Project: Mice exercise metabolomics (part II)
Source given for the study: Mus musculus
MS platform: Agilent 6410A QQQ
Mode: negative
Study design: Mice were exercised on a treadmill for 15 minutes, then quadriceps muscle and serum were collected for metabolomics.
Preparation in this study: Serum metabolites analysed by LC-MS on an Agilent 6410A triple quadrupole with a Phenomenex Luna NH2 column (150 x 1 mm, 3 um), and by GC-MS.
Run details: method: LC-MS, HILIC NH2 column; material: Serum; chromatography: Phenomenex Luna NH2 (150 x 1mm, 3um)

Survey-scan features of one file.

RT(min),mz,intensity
16.85,258.924,3.7e3
16.87,288.953,2.3e4
16.87,366.930,9.6e3
16.87,198.958,5.1e3
16.87,270.943,3.6e3
16.87,365.933,2.3e3
16.89,287.956,6.4e3
16.89,348.918,2.4e3
16.89,444.907,2.1e3
16.99,233.928,3.1e3
16.99,487.287,1.9e3
17.12,247.047,3.5e3
17.12,173.961,1.9e3
17.14,255.237,4.4e3
17.15,157.127,1.9e3
17.22,165.023,2.1e4
17.22,121.033,1.7e4
17.27,233.930,2.7e3
17.27,297.827,2.0e3
17.27,433.298,2.0e3
17.32,247.047,3.6e3
17.32,310.905,1.8e3
17.35,288.918,5.1e3
17.37,112.942,1.9e3
17.39,336.902,2.3e3
17.40,136.940,2.6e3
17.44,172.961,1.5e4
17.47,248.976,2.8e3
17.49,174.957,2.8e3
17.54,286.919,1.1e4
17.54,292.899,2.3e3
17.55,234.929,3.4e3
17.60,297.828,1.8e3
17.62,157.127,1.9e3
17.64,208.938,1.2e4
17.64,207.073,6.6e3
17.64,312.911,1.9e3
17.74,283.268,2.2e3
17.79,287.914,2.0e3
17.82,173.961,1.8e3
17.84,288.917,5.2e3
17.85,258.925,3.5e3
17.89,297.826,2.2e3
17.90,255.238,3.8e3
17.90,248.976,2.6e3
17.95,196.908,2.5e3
17.97,195.908,3.4e3
17.97,116.932,2.2e3
17.99,194.909,1.7e4
17.99,134.898,4.5e3
17.99,255.237,4.3e3
17.99,176.902,2.3e3
18.00,272.885,1.0e4
18.02,248.974,2.5e3
18.02,350.864,2.1e3
18.05,287.918,1.9e3
18.10,234.926,3.3e3
18.10,292.897,1.9e3
18.12,364.892,2.4e3
18.14,172.961,1.6e4
18.15,194.912,5.7e3
18.20,233.927,3.3e3
18.22,208.938,1.4e4
18.22,292.893,1.9e3
18.24,283.270,1.9e3
18.27,287.915,2.0e3
18.27,312.911,2.0e3
18.29,299.824,2.0e3
18.30,286.915,1.2e4
18.40,312.913,2.0e3
18.45,336.902,3.1e3
18.45,347.043,2.6e3
18.45,487.286,1.9e3
18.55,210.935,6.2e3
18.55,272.889,2.0e3
18.60,208.939,1.3e4
18.60,136.939,2.7e3
18.65,172.962,1.7e4
18.65,154.951,8.8e3
18.67,175.047,1.2e4
18.72,288.914,6.1e3
18.74,258.925,4.6e3
18.74,364.893,2.4e3
18.82,232.929,1.9e4
18.84,258.924,3.9e3
18.85,210.935,5.8e3
18.89,247.049,3.0e3
18.90,233.929,3.5e3
18.92,175.048,1.1e4
18.97,210.938,5.4e3
18.97,288.918,5.2e3
18.99,234.926,3.0e3
19.00,208.939,1.2e4
19.00,297.826,2.0e3
19.00,209.939,2.0e3
19.04,154.951,9.2e3
19.10,197.042,5.0e3
19.10,378.994,3.0e3
19.10,371.978,1.8e3
19.12,372.974,6.5e3
